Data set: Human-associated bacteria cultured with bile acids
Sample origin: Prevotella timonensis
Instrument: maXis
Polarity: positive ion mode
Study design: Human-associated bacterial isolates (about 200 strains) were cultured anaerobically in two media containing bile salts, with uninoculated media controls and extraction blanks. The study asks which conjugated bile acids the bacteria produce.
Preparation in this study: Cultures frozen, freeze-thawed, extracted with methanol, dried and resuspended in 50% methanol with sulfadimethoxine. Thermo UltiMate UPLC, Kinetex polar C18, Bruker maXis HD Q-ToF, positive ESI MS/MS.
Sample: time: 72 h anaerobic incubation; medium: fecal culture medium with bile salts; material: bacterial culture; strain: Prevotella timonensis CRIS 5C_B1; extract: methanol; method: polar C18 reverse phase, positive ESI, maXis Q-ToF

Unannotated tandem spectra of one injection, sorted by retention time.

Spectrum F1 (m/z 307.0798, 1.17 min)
LARGE (over 10%): 97.030,135.031,136.064,152.058,153.062
SMALL (up to 10%): 86.098,110.035,110.073,120.078,129.102,137.065,166.096,195.114,215.094,246.114,250.097,260.112,264.121

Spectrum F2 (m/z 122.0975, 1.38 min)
LARGE (over 10%): 77.038,79.056,95.049,96.996,103.056,105.048,105.071
SMALL (up to 10%): 78.985,80.058,81.035,91.056,100.002,100.940,104.062,106.075,107.072,118.059

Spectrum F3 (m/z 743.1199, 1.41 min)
LARGE (over 10%): 105.070,122.098,622.029,623.034
SMALL (up to 10%): 119.055,198.137,289.936,328.155,414.934,439.509,457.996,463.522,496.251,535.005,540.008,558.025,564.262,687.975

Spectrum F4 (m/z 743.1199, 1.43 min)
LARGE (over 10%): 105.070,122.097,622.031,623.031
SMALL (up to 10%): 223.097,247.127,280.135,377.175,391.683,444.029,462.211,463.222,489.132,498.209,540.009,616.682,624.025,625.340

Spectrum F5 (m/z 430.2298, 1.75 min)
LARGE (over 10%): 84.083,86.100,91.057,97.028,115.038,120.080,127.087,143.117,144.081,156.076,189.086,190.173,217.114,234.112,245.098,262.108,280.116,281.115

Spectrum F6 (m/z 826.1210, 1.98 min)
LARGE (over 10%): 188.071,622.031,623.027
SMALL (up to 10%): 146.060,189.083,203.052,205.099,208.108,280.119,286.986,374.970,500.513,516.501,540.016,559.610,616.455,624.051,648.611

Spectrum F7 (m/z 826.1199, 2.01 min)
LARGE (over 10%): 188.071,205.098,622.028,623.030
SMALL (up to 10%): 146.062,159.092,189.075,540.009,624.027

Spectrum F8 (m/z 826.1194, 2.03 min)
LARGE (over 10%): 188.072,205.098,622.028,623.029
SMALL (up to 10%): 146.061,159.093,189.073,206.098,540.007,624.030

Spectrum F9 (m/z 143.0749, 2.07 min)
LARGE (over 10%): 89.039,91.055,103.056,115.056,117.072,118.065,127.055,143.074
SMALL (up to 10%): 77.041,80.945,90.049,98.099,104.059,105.054,114.047,116.054,118.942,128.051

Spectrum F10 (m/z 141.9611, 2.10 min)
LARGE (over 10%): 84.961,103.055,113.964,115.055,116.051,117.071
SMALL (up to 10%): 80.947,88.968,89.040,89.940,91.054,102.942,116.965,117.053,126.975,140.052,140.070

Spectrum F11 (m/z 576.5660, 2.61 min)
LARGE (over 10%): 120.082,129.102,130.070,143.119,171.114,213.122,217.133,218.137,227.104,227.138,229.118,244.128,245.127,298.174,345.173,384.158,388.009,456.184

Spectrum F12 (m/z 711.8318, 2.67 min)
LARGE (over 10%): 104.052,136.076,183.152,188.071,205.097,206.101,211.146,212.143,217.140,286.178,318.181,327.132,336.146,415.233,422.207,425.217,553.752,610.282

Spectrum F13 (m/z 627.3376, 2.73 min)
LARGE (over 10%): 86.097,110.073,120.082,136.077,183.151,185.166,213.161,217.134,245.130,261.120,270.119,317.669,439.736,521.262,521.760,539.268,624.035,625.036

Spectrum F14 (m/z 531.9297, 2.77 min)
LARGE (over 10%): 86.098,91.058,119.053,120.082,136.076,137.079,181.095,197.130,320.155,358.703
SMALL (up to 10%): 147.043,168.063,213.127,292.129,343.668,486.259,495.769,520.259

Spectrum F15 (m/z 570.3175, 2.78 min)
LARGE (over 10%): 86.097,110.072,128.107,136.076,156.079,169.132,185.166,213.159,217.134,245.130,261.127,287.199,337.226,365.220,366.216,423.239,520.290,521.294

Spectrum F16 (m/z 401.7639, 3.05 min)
LARGE (over 10%): 110.073,166.061,211.145,223.156,229.156,230.159,251.152,252.155,261.136,364.234,365.242,376.199
SMALL (up to 10%): 86.097,183.154,234.130,279.149,324.228,377.204

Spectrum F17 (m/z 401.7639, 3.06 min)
LARGE (over 10%): 86.098,110.071,166.063,183.151,223.155,229.156,230.161,234.125,251.151,252.154,364.235,376.198
SMALL (up to 10%): 211.145,261.137,279.145,346.226,365.242,377.201

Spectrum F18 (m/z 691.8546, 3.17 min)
LARGE (over 10%): 84.047,120.087,121.067,217.136,234.148,249.125,279.136,280.132,281.150,328.690,374.206,456.233,456.707,472.218,487.292,601.329
SMALL (up to 10%): 129.071,625.309

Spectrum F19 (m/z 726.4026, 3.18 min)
LARGE (over 10%): 84.044,209.093,230.115,245.113,409.222,455.256,525.298,526.311,583.327,606.356
SMALL (up to 10%): 86.098,129.104,169.134,202.123,242.155,409.747,584.318,625.373

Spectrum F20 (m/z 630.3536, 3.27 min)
LARGE (over 10%): 187.108,229.155,230.157
SMALL (up to 10%): 86.099,110.072,215.102,244.092,251.149,344.145,364.233,365.195,458.191,462.287,478.279,494.233,571.270,572.285,607.323

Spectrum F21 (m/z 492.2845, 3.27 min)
LARGE (over 10%): 86.097,171.080,177.092,187.143,215.104,229.156,287.192,395.969,455.706,466.241
SMALL (up to 10%): 146.126,156.987,201.125,223.158,231.131,277.110,331.167,354.849

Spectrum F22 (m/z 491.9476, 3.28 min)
LARGE (over 10%): 86.097,102.059,110.073,187.106,204.896,215.102,229.156,335.183,410.968,448.240,452.735,453.243,476.222,489.307
SMALL (up to 10%): 251.149,310.862,383.079,428.180

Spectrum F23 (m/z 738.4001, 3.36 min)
LARGE (over 10%): 86.098,155.082,183.152,211.143,215.139,229.156,230.157,302.150,324.230,330.165,399.207,441.310,512.288,597.376,625.378
SMALL (up to 10%): 187.146,442.306,484.288

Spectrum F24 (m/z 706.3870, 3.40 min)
LARGE (over 10%): 104.054,171.151,199.147,203.119,207.080,227.104,298.213,306.148,311.076,326.174,355.046,377.240,455.267,532.248,533.249,583.326,584.327,659.109

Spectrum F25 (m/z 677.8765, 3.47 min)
LARGE (over 10%): 150.061,152.053,171.150,197.131,199.111,199.146,227.106,249.128,298.214,326.173,342.179,427.263,455.271,472.295,475.223,555.324,583.322,584.336

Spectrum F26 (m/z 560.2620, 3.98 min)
LARGE (over 10%): 560.264
SMALL (up to 10%): 120.081,157.097,180.932,214.117,223.156,242.009,255.016,407.247,422.143,448.262,453.996,490.236,491.739,522.239,534.257,540.243,554.261

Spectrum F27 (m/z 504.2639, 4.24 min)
LARGE (over 10%): 504.265
SMALL (up to 10%): 155.032,158.079,220.047,278.145,331.013,394.954,402.037,423.236,429.710,441.248,442.263,445.250,460.265,486.250,487.255,496.272,502.258

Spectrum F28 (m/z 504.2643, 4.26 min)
LARGE (over 10%): 486.256,504.266
SMALL (up to 10%): 101.983,129.100,206.926,217.050,235.129,271.840,301.074,312.824,330.778,344.875,350.832,384.879,404.836,442.257,447.209,458.254

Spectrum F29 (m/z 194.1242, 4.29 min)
LARGE (over 10%): 80.068,80.946,98.063,107.049,110.072,117.071,122.022,124.953,135.047,139.008,167.919
SMALL (up to 10%): 122.099,135.114,136.053,154.941,172.050

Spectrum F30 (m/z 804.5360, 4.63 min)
LARGE (over 10%): 115.090,125.112,217.133,226.119,502.910,651.345,804.541
SMALL (up to 10%): 181.085,189.056,246.938,252.883,325.157,340.162,410.846,466.817,475.251,620.237,631.796

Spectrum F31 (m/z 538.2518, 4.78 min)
LARGE (over 10%): 184.073,208.975,302.964,502.227,503.238,520.236,521.243,538.253
SMALL (up to 10%): 80.949,199.145,230.952,255.172,292.074,304.986,310.127,314.976,384.868,519.320

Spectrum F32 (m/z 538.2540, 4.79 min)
LARGE (over 10%): 502.231,520.237,521.242,522.242,538.253
SMALL (up to 10%): 125.000,158.964,224.928,272.143,285.910,292.923,352.941,371.166,402.826,433.796,445.436,504.241,524.215

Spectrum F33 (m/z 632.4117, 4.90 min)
LARGE (over 10%): 355.264,356.267,373.274,431.279,447.243,465.253,466.257
SMALL (up to 10%): 245.154,319.244,337.254,357.271,374.281,410.257,410.760,429.243,432.280,437.274,483.263

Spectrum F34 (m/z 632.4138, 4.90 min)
LARGE (over 10%): 355.263,356.266,373.273,431.279,447.240,465.251,483.266
SMALL (up to 10%): 195.136,245.155,313.216,337.252,374.276,375.278,410.760,432.286,448.249,466.255,467.256

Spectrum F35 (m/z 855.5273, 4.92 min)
LARGE (over 10%): 447.240,453.261,465.256,466.263,483.261,855.531
SMALL (up to 10%): 136.080,241.117,340.142,356.259,376.716,414.304,448.254,464.231,472.265,496.771,651.388,839.527

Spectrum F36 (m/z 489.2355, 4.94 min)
LARGE (over 10%): 80.948,373.283,429.232,431.277,433.245,447.246,448.243,453.261,465.254,466.258
SMALL (up to 10%): 198.138,337.251,356.275,395.226,409.014,411.226,432.289,454.263

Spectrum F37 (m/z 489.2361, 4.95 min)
LARGE (over 10%): 80.950,82.946,264.142,355.262,393.212,411.221,429.230,430.241,431.277,432.277,447.247,448.253,449.284,453.257,454.252,465.257,483.262,489.235

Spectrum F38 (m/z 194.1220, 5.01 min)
LARGE (over 10%): 91.055,107.050,108.055,135.045,194.126
SMALL (up to 10%): 77.040,79.055,81.965,94.044,97.027,99.007,121.063,133.925,176.988

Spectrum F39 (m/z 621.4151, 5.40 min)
LARGE (over 10%): 331.954,393.972,413.977,415.973,455.989,475.993,477.992,540.005,541.009,558.014
SMALL (up to 10%): 245.939,269.940,289.944,290.927,333.947,349.965,351.960,391.972

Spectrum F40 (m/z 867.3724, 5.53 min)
LARGE (over 10%): 453.168,454.171,455.167
SMALL (up to 10%): 90.982,99.063,136.076,181.023,284.138,326.824,333.025,409.216,437.191,450.844,454.103,504.765,625.001,730.224,864.565

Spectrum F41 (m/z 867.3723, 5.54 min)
LARGE (over 10%): 453.165,454.168,455.159
SMALL (up to 10%): 121.082,128.955,198.128,226.947,243.136,269.729,323.170,388.190,406.689,435.817,447.782,479.139,600.783,732.137,741.386

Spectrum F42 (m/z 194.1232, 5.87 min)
LARGE (over 10%): 107.050,135.046,136.053
SMALL (up to 10%): 77.039,90.049,98.062,105.070,108.055,108.956,133.065,134.013,135.115,136.894,150.129,176.068

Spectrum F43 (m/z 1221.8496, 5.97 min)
LARGE (over 10%): 437.264,824.542,825.539,829.554,830.560,831.560
SMALL (up to 10%): 86.097,415.281,435.246,438.276,755.054,823.537,824.479,826.550,827.534,828.540,832.556,920.524

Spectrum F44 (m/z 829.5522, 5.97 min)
LARGE (over 10%): 415.283,437.192,437.264,438.269,829.558
SMALL (up to 10%): 184.082,357.285,416.287,433.169,438.192,439.204,439.276,447.129,630.406,633.875,747.113,757.511,825.563

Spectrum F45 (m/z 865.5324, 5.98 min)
LARGE (over 10%): 80.950,437.262,473.241,474.245,475.237
SMALL (up to 10%): 133.102,199.068,259.055,351.785,415.264,433.310,438.272,449.260,449.710,476.240,627.400,701.168,824.553

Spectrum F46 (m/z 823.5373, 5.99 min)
LARGE (over 10%): 109.109,204.095,415.283,431.252,437.196,437.265,449.257,450.262,467.273,627.398,823.536
SMALL (up to 10%): 393.207,433.274,435.255,479.283,560.186,609.393,782.174

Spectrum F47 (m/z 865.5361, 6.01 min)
LARGE (over 10%): 80.949,82.946,437.265,438.269,473.242,474.244,475.238
SMALL (up to 10%): 84.044,86.097,415.284,416.283,431.246,437.208,439.265,455.267,476.243,505.246,861.472

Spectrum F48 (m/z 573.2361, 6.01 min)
LARGE (over 10%): 437.266,438.271,573.228
SMALL (up to 10%): 134.962,215.180,236.164,301.115,319.118,337.153,417.290,431.244,434.277,450.283,502.909,505.264,511.242,536.281,537.223

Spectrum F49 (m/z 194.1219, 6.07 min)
LARGE (over 10%): 107.050,135.045,194.118
SMALL (up to 10%): 80.984,121.949,134.888,135.113,136.047,137.053,154.973,192.139

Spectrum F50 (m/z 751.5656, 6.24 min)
LARGE (over 10%): 138.055,146.986,184.074,204.092,226.952,300.907,566.551,567.552,568.552
SMALL (up to 10%): 218.927,286.124,298.323,340.316,531.542,551.536,630.619,632.641,649.620

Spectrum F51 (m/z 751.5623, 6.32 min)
LARGE (over 10%): 184.074,566.554,567.555
SMALL (up to 10%): 84.047,138.056,144.068,262.944,294.130,340.325,360.316,409.949,548.545,566.480,569.509,574.834,648.618,694.509,748.634

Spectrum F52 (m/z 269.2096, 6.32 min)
LARGE (over 10%): 83.088,98.986,123.077,133.077,161.131,165.161,186.224,207.212,229.056,269.206

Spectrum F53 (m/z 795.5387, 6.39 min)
LARGE (over 10%): 90.976,128.955,158.965,446.750,482.860,708.489,709.486,795.541
SMALL (up to 10%): 86.098,144.066,190.925,216.918,252.029,252.872,384.747,539.508,543.443,614.554

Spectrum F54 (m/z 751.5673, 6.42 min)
LARGE (over 10%): 138.055,146.984,184.077,204.080,264.277,322.302,548.536,566.550,567.553,568.559,570.514,694.514
SMALL (up to 10%): 86.100,123.124,567.445,571.526,573.483,725.911

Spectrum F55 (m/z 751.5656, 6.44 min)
LARGE (over 10%): 138.054,184.075,226.951,340.321,566.552,567.560,570.539
SMALL (up to 10%): 95.084,146.983,168.068,186.079,204.085,264.281,265.267,548.560,568.558,630.618,697.473

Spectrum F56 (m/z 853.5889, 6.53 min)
LARGE (over 10%): 84.047,106.968,126.057,144.066,184.072,186.083,200.959,204.089,264.271,286.988,366.143,378.924,446.914,544.508,637.005,668.585,724.558,853.576

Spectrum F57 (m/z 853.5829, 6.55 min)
LARGE (over 10%): 184.077,204.086,378.919,853.584
SMALL (up to 10%): 111.118,146.984,174.954,226.956,253.277,292.294,320.863,336.947,446.901,476.370,478.251,650.980,671.581,795.605

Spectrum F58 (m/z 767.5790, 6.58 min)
LARGE (over 10%): 120.969,158.958,164.017,184.077,185.080,226.953,315.193,357.282,453.095,479.774,566.549,567.559,568.568,669.200,682.779,713.545
SMALL (up to 10%): 300.927,362.300

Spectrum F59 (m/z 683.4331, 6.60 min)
LARGE (over 10%): 264.267,683.441
SMALL (up to 10%): 90.975,104.108,192.923,226.880,226.949,235.046,252.265,305.193,311.311,322.182,342.783,409.375,452.245,503.060,548.547,622.480

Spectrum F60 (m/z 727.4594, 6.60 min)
LARGE (over 10%): 184.075,727.457
SMALL (up to 10%): 87.102,174.949,252.877,254.905,320.865,382.131,396.806,409.211,422.820,477.217,478.213,491.299,626.376,643.017,666.503,669.474

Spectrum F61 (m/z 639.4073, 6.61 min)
LARGE (over 10%): 265.282,326.926,505.256,636.436,639.410
SMALL (up to 10%): 109.101,155.107,173.056,238.925,264.268,294.940,299.114,301.167,327.044,342.236,343.144,405.210,490.307

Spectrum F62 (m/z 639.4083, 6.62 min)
LARGE (over 10%): 90.977,200.954,264.268,639.411
SMALL (up to 10%): 138.090,158.967,204.921,218.972,269.962,314.939,320.861,324.204,327.982,463.167,505.246,573.413,602.476,623.615

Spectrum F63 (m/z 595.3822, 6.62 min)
LARGE (over 10%): 184.890,595.383
SMALL (up to 10%): 120.970,143.087,162.084,179.063,184.076,214.052,216.119,216.939,228.916,246.966,252.876,310.945,401.007,420.204,455.430,565.434

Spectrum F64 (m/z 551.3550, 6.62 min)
LARGE (over 10%): 253.221,551.356
SMALL (up to 10%): 90.975,110.104,124.996,139.041,184.066,186.889,299.197,311.044,316.823,326.923,331.174,331.212,345.239,374.842,500.386,505.227

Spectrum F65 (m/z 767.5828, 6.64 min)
LARGE (over 10%): 158.966,184.075,185.004,226.951,321.251,339.265,340.319,357.279,358.282,549.539,566.549,567.549,568.570,708.545,725.511
SMALL (up to 10%): 120.970,305.128,710.515

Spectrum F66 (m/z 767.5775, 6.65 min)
LARGE (over 10%): 184.075,226.952,339.271,340.316,357.280,358.287,566.557,567.550
SMALL (up to 10%): 86.100,146.983,158.963,171.104,190.962,193.122,311.283,707.490,710.506,727.589

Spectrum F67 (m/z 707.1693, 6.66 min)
LARGE (over 10%): 184.075,185.078,707.167
SMALL (up to 10%): 86.098,90.980,98.984,104.109,158.965,200.950,226.954,336.920,355.256,362.938,369.252,448.857,500.847,566.546,705.598

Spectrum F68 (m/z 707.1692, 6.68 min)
LARGE (over 10%): 184.074,707.167
SMALL (up to 10%): 104.107,125.005,158.968,174.955,185.077,226.945,239.245,294.868,336.925,343.225,362.917,522.927,541.914,562.830,565.562,566.570

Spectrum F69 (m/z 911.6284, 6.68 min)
LARGE (over 10%): 90.979,158.964,184.076,226.953,232.904,264.237,362.929,368.900,518.315,567.757,597.478,718.857,744.769,780.590,781.592,784.573,837.396,911.628

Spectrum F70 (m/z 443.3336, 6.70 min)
LARGE (over 10%): 184.070,184.890,246.160,440.429,443.334
SMALL (up to 10%): 84.081,128.953,146.911,167.052,173.020,182.899,185.214,197.134,318.982,341.196,385.279,399.251,440.221

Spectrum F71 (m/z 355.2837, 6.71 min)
LARGE (over 10%): 85.065,90.976,105.068,109.102,123.117,163.150,203.181,213.163,355.280
SMALL (up to 10%): 99.046,99.081,129.075,137.096,181.117,195.136,197.131,203.144,245.189

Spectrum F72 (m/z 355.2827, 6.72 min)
LARGE (over 10%): 101.039,135.116,355.282
SMALL (up to 10%): 81.069,85.066,101.060,105.070,119.050,123.084,128.954,133.101,149.141,168.001,171.119,173.931,184.889,215.183,251.121

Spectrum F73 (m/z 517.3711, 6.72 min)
LARGE (over 10%): 517.373
SMALL (up to 10%): 91.055,129.955,149.047,184.889,197.098,226.956,257.046,281.049,285.295,300.214,315.186,336.854,343.212,384.811,449.359,513.659,515.360

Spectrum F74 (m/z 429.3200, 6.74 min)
LARGE (over 10%): 90.978,111.045,158.964,226.952,429.318
SMALL (up to 10%): 91.977,151.025,184.894,185.075,186.888,206.077,242.839,252.872,262.144,358.142,403.238,425.519,427.305
